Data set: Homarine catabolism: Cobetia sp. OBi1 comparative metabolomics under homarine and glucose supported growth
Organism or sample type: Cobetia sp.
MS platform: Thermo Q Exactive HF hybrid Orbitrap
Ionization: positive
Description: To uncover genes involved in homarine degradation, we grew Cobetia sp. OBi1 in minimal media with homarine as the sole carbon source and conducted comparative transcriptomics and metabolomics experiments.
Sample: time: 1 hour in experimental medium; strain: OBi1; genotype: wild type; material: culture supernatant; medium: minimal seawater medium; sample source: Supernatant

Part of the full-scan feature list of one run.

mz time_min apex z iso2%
154.098 2.92 2.2e4 - -
213.094 2.92 1.8e4 - -
256.166 2.93 1.8e4 - -
126.078 2.95 5.7e4 - -
203.139 2.95 2.1e4 - -
133.076 2.95 1.8e4 - -
227.435 2.96 2.3e4 - -
212.165 2.96 1.7e4 - -
358.202 2.98 7.3e4 - -
149.060 2.98 1.7e4 - -
131.076 3.00 1.0e5 - -
84.081 3.00 9.2e4 - -
127.062 3.00 2.1e4 - -
240.233 3.00 2.0e4 - -
174.186 3.00 1.9e4 - -
73.085 3.01 2.6e4 - -
162.055 3.01 2.3e4 - -
187.087 3.01 2.3e4 - -
170.027 3.01 2.1e4 - -
108.056 3.01 1.9e4 - -
289.950 3.01 1.7e4 - -
176.001 3.03 4.4e4 - -
189.135 3.03 2.1e4 - -
165.103 3.03 2.0e4 - -
152.107 3.03 1.9e4 - -
520.356 3.04 9.0e4 1 -
140.127 3.04 3.0e4 - -
343.155 3.04 2.8e4 - -
663.455 3.04 2.3e4 - -
183.113 3.04 2.1e4 - -
214.144 3.04 2.0e4 - -
181.997 3.04 1.9e4 - -
168.102 3.04 1.8e4 - -
98.097 3.06 1.3e5 - -
320.128 3.06 4.9e4 - -
246.243 3.06 3.2e4 - -
273.254 3.06 3.1e4 - -
197.129 3.06 2.5e4 - -
428.276 3.06 2.1e4 - -
297.042 3.06 1.8e4 - -
